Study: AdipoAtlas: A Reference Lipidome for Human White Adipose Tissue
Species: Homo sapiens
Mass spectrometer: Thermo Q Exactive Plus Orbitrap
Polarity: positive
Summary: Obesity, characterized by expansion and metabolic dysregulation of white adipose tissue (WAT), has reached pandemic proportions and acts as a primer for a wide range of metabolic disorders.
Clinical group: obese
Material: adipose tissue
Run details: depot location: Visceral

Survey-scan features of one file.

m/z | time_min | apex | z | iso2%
772.549 | 0.87 | 8.5e5 | - | -
504.441 | 0.87 | 8.3e5 | - | -
337.167 | 0.87 | 8.0e5 | - | -
534.319 | 0.87 | 7.9e5 | - | -
774.565 | 0.87 | 7.6e5 | - | -
814.552 | 0.87 | 7.3e5 | - | -
798.561 | 0.87 | 5.5e5 | - | -
790.560 | 0.87 | 5.5e5 | - | -
825.583 | 0.87 | 5.2e5 | - | -
585.477 | 0.87 | 4.5e5 | - | -
241.184 | 0.87 | 4.5e5 | - | -
235.012 | 0.87 | 4.2e5 | - | -
500.270 | 0.87 | 4.1e5 | - | -
642.515 | 0.87 | 3.5e5 | - | -
193.122 | 0.87 | 3.1e5 | - | -
686.505 | 0.88 | 1.5e6 | 1 | -
620.437 | 0.88 | 1.2e6 | - | -
342.254 | 0.88 | 8.2e5 | - | -
395.220 | 0.88 | 7.5e5 | - | -
770.526 | 0.88 | 6.1e5 | - | -
833.601 | 0.88 | 5.5e5 | - | -
342.081 | 0.88 | 5.1e5 | - | -
203.139 | 0.88 | 4.9e5 | - | -
248.678 | 0.88 | 4.5e5 | - | -
352.118 | 0.88 | 4.3e5 | - | -
207.149 | 0.89 | 1.7e6 | - | -
299.258 | 0.89 | 1.6e6 | 1 | -
233.079 | 0.89 | 1.2e6 | - | -
295.191 | 0.89 | 8.8e5 | - | -
400.254 | 0.89 | 7.7e5 | - | -
281.248 | 0.89 | 7.6e5 | - | -
296.170 | 0.89 | 5.8e5 | - | -
233.150 | 0.89 | 5.5e5 | - | -
283.263 | 0.89 | 4.8e5 | - | -
296.230 | 0.89 | 3.8e5 | - | -
284.258 | 0.89 | 3.3e5 | - | -
356.186 | 0.89 | 1.4e6 | - | -
628.499 | 0.89 | 8.4e5 | - | -
714.536 | 0.89 | 7.0e5 | - | -
195.119 | 0.89 | 5.9e5 | - | -
